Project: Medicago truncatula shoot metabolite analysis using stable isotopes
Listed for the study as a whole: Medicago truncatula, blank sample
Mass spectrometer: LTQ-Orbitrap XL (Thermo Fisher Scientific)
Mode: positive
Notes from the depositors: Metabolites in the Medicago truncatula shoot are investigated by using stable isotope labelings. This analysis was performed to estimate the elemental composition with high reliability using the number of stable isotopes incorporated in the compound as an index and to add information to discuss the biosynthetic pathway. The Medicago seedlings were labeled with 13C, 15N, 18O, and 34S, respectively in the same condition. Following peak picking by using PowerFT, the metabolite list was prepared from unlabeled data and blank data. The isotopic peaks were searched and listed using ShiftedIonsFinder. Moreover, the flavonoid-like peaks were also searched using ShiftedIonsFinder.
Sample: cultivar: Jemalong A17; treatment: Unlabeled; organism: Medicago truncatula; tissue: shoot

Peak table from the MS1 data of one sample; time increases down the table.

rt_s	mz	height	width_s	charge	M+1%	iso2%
3238	601.423	1.2e5	15	1	31	-
3238	443.353	1.2e5	13	1	28	-
3240	488.411	3.9e5	11	1	31	6
3240	827.493	3.5e5	15	1	56	12
3240	724.508	1.5e5	26	1	35	-
3240	850.569	1.2e5	17	1	58	-
3242	813.514	1.3e5	40	1	54	-
3255	718.621	3.9e5	221	-	-	-
3259	613.484	5.0e5	23	1	44	9
3259	836.590	2.8e5	19	1	51	13
3269	813.493	5.7e5	11	1	50	10
3278	504.324	9.7e4	15	1	36	-
3282	600.418	1.1e5	15	1	43	-
3285	1119.422	1.0e5	16	1	65	23
3296	834.574	4.4e5	28	1	48	15
3298	420.260	9.8e4	225	1	25	-
3300	548.468	1.4e5	34	-	-	-
3306	827.472	1.3e5	13	1	52	-
3310	806.543	1.9e5	28	1	47	12
3317	523.361	2.0e5	13	1	25	-
3321	623.408	1.1e5	17	1	38	-
3323	649.361	1.1e5	45	1	31	16
3325	628.196	5.3e5	13	1	37	22
3327	593.277	1.4e5	13	1	30	-
3334	454.390	1.3e5	13	1	31	-
3344	711.519	1.2e5	11	1	33	-
3344	133.061	1.1e5	7	-	-	-
3355	878.284	3.6e5	24	1	62	42
3360	583.416	2.0e5	22	1	37	8
3360	623.408	1.1e5	24	1	50	-
3362	804.265	3.6e5	18	1	57	35
3362	582.595	1.7e5	89	-	-	-
3382	471.106	1.1e5	18	-	-	-
3390	734.616	2.5e5	223	-	-	-
3404	813.514	3.7e5	21	1	52	-
3406	709.505	1.8e5	13	1	38	-
3408	840.548	2.1e5	28	-	-	-
3408	808.559	1.5e5	19	-	-	-
3412	711.540	4.5e5	108	-	-	-
